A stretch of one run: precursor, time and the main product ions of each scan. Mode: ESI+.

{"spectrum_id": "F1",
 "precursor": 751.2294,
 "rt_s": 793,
 "peaks": [[90.961,5],[108.038,6],[121.052,5],[136.074,5],[142.929,19],[159.110,7],[160.112,9],[161.088,5],[162.094,6],[163.103,5],[172.114,5],[178.162,5],[206.888,7],[213.155,5],[216.913,5],[226.950,11],[280.890,5],[283.207,6],[352.265,6],[410.251,5],[417.312,26],[418.319,13],[435.320,6],[439.299,12],[457.305,100],[458.309,45],[458.364,7],[459.318,15],[475.314,15],[476.319,7],[498.336,5],[555.266,11],[556.269,5],[577.261,29],[578.246,7],[636.248,5]]}

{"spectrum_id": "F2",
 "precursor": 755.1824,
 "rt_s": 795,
 "peaks": [[45.943,13],[82.936,11],[93.059,11],[106.956,10],[120.945,14],[133.058,14],[142.929,62],[144.926,11],[159.110,9],[160.935,9],[162.090,13],[227.953,10],[238.118,11],[253.187,9],[257.197,11],[296.870,12],[324.809,10],[392.797,9],[399.312,11],[400.308,9],[415.704,12],[417.315,12],[418.309,18],[420.321,10],[422.749,12],[441.203,10],[452.964,10],[457.306,25],[458.314,34],[476.317,11],[476.347,11],[577.257,100],[578.256,50],[579.260,25],[595.285,15],[618.293,10]]}

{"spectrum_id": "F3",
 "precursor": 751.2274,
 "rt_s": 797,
 "peaks": [[111.107,14],[120.943,10],[122.056,13],[123.051,10],[135.077,12],[137.087,10],[142.930,28],[153.121,11],[159.107,17],[163.145,14],[218.911,13],[219.164,12],[228.181,10],[257.099,10],[263.146,13],[295.191,11],[346.794,10],[349.286,12],[417.313,76],[418.309,18],[419.315,11],[435.332,12],[439.291,13],[440.317,13],[457.217,12],[457.307,100],[458.313,46],[459.313,20],[475.319,21],[476.324,10],[537.273,13],[551.292,11],[555.268,24],[577.256,26],[578.652,11],[694.554,11]]}

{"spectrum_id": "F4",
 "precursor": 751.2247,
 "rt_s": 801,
 "peaks": [[109.092,13],[133.090,13],[135.075,16],[135.110,15],[161.102,16],[163.107,15],[227.179,12],[240.172,11],[250.018,12],[255.972,15],[266.760,15],[266.900,12],[295.245,15],[299.730,12],[310.760,12],[363.270,12],[400.306,12],[406.799,12],[416.227,11],[418.327,14],[435.336,23],[439.301,13],[457.308,100],[457.396,17],[458.313,26],[458.374,15],[459.321,21],[459.409,12],[475.332,13],[476.315,15],[527.727,13],[555.274,24],[575.152,12],[577.254,27],[634.773,14],[636.236,12]]}

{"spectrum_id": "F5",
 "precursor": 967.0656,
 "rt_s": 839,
 "peaks": [[209.011,14],[223.125,12],[338.101,14],[350.987,8],[445.788,6],[481.287,13],[493.866,8],[560.859,9],[571.506,14],[613.849,8],[624.786,9],[625.159,11],[630.568,10],[631.652,8],[635.635,13],[668.638,14],[681.519,7],[692.680,7],[716.083,6],[742.661,8],[781.787,11],[784.831,10],[793.536,8],[818.338,9],[820.864,8],[823.794,11],[830.546,8],[866.017,12],[877.414,10],[887.654,8],[920.755,8],[921.461,8],[922.007,100],[922.159,9],[923.005,36],[924.046,10]]}

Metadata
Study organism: Porites
Mass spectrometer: maXis
Method: maXis QTOF
Dataset: Coral Interface Metabolomics
Tags: Coral
MassIVE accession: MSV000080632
